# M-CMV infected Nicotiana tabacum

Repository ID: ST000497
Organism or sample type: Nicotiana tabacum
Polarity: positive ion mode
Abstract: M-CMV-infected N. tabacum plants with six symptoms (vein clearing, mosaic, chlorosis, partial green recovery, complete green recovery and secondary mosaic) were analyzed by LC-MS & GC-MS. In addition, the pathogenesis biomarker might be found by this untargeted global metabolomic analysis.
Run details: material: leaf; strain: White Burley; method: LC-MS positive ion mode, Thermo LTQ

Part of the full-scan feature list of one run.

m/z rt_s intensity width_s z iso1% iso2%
179.0 1 3.6e4 2 - - -
296.1 1 2.3e4 3 - - -
281.9 1 2.0e4 2 - - -
364.8 1 1.5e4 2 - - -
379.2 1 1.1e4 2 - - -
559.9 31 2.0e4 2 1 55 -
303.4 31 1.3e4 4 - - -
803.2 31 1.4e4 2 - - -
472.9 31 1.2e4 4 - - -
602.4 31 1.1e4 3 - - -
262.1 32 4.2e4 4 - - -
192.9 32 3.5e4 4 - - -
557.1 32 2.8e4 5 - - -
559.0 32 2.2e4 5 - - -
703.0 32 2.2e4 2 1 62 -
712.7 32 2.2e4 3 - - -
432.4 32 2.0e4 2 - - -
538.0 32 1.9e4 3 - - -
306.7 32 1.8e4 5 - - -
266.0 32 1.7e4 3 - - -
694.9 32 1.6e4 2 - - -
442.7 32 1.6e4 3 - - -
483.4 32 1.6e4 3 - - -
600.2 32 1.5e4 5 - - -
542.3 32 1.5e4 3 - - -
439.0 32 1.4e4 2 - - -
729.5 32 1.4e4 8 - - -
471.0 32 1.3e4 6 - - -
653.1 32 1.2e4 6 - - -
895.0 32 1.2e4 2 - - -
275.2 32 1.1e4 3 - - -
274.0 32 1.1e4 4 - - -
715.0 32 1.1e4 6 - - -
348.5 32 4.8e4 5 - - -
400.3 32 4.2e4 5 - - -
573.1 32 2.8e4 5 - - -
546.0 32 2.6e4 4 - - -
203.1 32 2.5e4 4 - - -
346.6 32 2.5e4 3 - - -
188.1 32 2.4e4 6 - - -
